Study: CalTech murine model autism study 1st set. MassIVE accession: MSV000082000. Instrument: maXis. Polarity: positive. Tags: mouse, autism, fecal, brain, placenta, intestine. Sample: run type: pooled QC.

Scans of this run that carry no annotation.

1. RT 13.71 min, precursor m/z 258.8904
strong (>30%): 90.978
medium (5-30%): 80.949 87.976 132.984 135.002 140.972 147.993 163.079 198.833 200.233 217.126 257.113 257.135 257.304
weak (<5%): 190.019

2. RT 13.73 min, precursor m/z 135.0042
strong (>30%): 135.004
medium (5-30%): 115.951 123.968

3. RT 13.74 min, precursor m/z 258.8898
strong (>30%): 90.978
medium (5-30%): 87.978 120.002 123.117 140.902 160.057 191.975 194.007 215.130 257.102 257.138
weak (<5%): 257.309

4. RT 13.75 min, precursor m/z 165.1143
strong (>30%): 124.087 165.116
medium (5-30%): 90.036 107.062 123.090 123.118 125.079 148.090 149.084
weak (<5%): 80.948

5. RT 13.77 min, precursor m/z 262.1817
strong (>30%): 262.182
medium (5-30%): 80.948 189.092
weak (<5%): 89.983 90.980 116.971 135.003 161.008 161.096 172.991 175.101 200.070 202.099 202.970 205.047 221.128 245.152 245.174 246.154 260.164

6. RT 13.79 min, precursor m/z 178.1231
strong (>30%): 178.124
medium (5-30%): 119.050 120.001 120.049 134.072 136.021 136.087 159.973

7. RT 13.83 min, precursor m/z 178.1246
strong (>30%): 119.051 178.123
medium (5-30%): 80.950 120.925 135.035 137.929 154.936

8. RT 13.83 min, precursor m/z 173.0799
strong (>30%): 173.080
medium (5-30%): 87.044

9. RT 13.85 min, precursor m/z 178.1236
strong (>30%): 178.124
medium (5-30%): 112.914 119.051 153.940
weak (<5%): 120.056

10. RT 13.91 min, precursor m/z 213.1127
strong (>30%): 130.087
medium (5-30%): 86.098 131.093 157.063 170.186 171.194 197.121
weak (<5%): 131.931 174.949

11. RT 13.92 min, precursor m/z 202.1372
strong (>30%): 120.060 202.136
medium (5-30%): 122.055 135.006 156.104 157.006 161.969 163.110 177.978

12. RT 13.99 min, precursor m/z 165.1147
strong (>30%): 165.113
medium (5-30%): 83.064 117.958 124.086 148.093 149.088
